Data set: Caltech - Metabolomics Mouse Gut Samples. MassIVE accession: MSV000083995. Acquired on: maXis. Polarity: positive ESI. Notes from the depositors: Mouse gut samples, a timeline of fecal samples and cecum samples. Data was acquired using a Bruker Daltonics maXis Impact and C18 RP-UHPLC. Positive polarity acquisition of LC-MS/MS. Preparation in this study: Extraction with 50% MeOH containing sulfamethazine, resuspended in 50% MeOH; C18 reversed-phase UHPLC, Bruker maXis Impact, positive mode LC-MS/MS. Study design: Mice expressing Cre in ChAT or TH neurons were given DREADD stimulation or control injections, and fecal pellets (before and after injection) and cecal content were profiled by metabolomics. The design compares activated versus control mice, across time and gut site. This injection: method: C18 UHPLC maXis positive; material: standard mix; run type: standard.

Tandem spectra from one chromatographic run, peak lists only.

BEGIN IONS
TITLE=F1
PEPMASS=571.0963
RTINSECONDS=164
226.025 2
293.012 16
301.072 100
302.075 17
303.068 7
END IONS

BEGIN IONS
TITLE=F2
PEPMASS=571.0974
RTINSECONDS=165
293.012 12
301.072 100
302.074 14
303.074 5
END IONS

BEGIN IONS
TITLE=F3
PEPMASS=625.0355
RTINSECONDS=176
393.971 3
475.994 3
477.989 4
540.006 13
558.016 4
622.029 100
623.032 20
END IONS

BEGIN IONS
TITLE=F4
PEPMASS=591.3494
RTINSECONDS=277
117.070 2
191.084 2
233.132 15
234.135 3
278.189 100
279.193 16
280.196 3
END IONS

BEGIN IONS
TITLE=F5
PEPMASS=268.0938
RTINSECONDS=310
184.111 48
185.116 9
196.112 2
211.087 2
212.106 58
213.111 7
268.095 100
END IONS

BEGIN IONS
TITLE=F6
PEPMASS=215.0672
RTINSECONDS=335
156.077 16
184.110 100
185.111 30
212.106 70
END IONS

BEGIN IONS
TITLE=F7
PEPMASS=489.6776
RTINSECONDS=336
268.096 42
305.080 11
314.085 29
319.096 27
328.101 53
333.111 63
334.112 7
342.116 100
343.119 11
388.107 8
END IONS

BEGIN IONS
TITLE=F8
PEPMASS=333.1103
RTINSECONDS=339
306.073 28
308.087 100
END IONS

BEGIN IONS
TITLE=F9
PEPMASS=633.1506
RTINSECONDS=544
285.012 4
287.006 4
299.058 5
301.061 5
355.064 5
356.069 5
357.066 8
358.069 4
373.100 5
633.150 100
END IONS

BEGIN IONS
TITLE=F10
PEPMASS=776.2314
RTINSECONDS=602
223.063 35
281.049 18
299.061 25
341.018 20
355.068 100
356.072 32
357.066 19
359.028 37
371.099 37
429.088 20
END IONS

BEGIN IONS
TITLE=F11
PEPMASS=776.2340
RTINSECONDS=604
223.062 19
285.009 19
299.062 30
355.069 100
356.070 25
357.067 22
359.028 39
371.096 17
429.086 16
430.089 15
END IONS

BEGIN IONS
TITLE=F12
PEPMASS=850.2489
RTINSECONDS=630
223.061 24
285.008 17
299.061 21
355.069 100
356.070 31
357.069 20
359.027 25
371.100 31
372.104 15
429.086 23
END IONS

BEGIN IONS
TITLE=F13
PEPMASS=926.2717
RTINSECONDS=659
223.063 18
299.059 23
355.069 100
356.070 40
357.068 22
359.027 29
371.099 57
372.099 18
429.088 35
430.088 19
END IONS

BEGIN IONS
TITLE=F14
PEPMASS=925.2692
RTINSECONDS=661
223.062 22
285.010 15
299.061 26
341.017 16
355.070 100
356.071 32
357.064 16
359.028 25
371.101 46
429.089 31
END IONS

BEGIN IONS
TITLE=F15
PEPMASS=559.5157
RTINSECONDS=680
559.380 5
559.517 100
END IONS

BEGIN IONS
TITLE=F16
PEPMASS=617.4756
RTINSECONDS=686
393.972 5
413.982 3
475.999 4
477.992 4
540.005 14
558.015 4
559.515 100
560.519 45
561.515 5
615.579 6
END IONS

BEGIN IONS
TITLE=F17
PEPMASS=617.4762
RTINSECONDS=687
267.941 7
393.969 8
415.970 7
477.983 8
540.007 21
558.013 6
559.519 100
560.520 51
561.517 8
615.581 21
END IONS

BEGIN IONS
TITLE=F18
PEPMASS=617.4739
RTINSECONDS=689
477.983 14
540.009 44
558.018 16
559.516 79
560.527 36
561.523 17
615.582 100
END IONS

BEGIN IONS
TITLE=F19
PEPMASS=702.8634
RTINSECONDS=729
90.976 9
158.963 19
226.950 100
227.952 7
294.939 3
362.925 12
430.916 8
END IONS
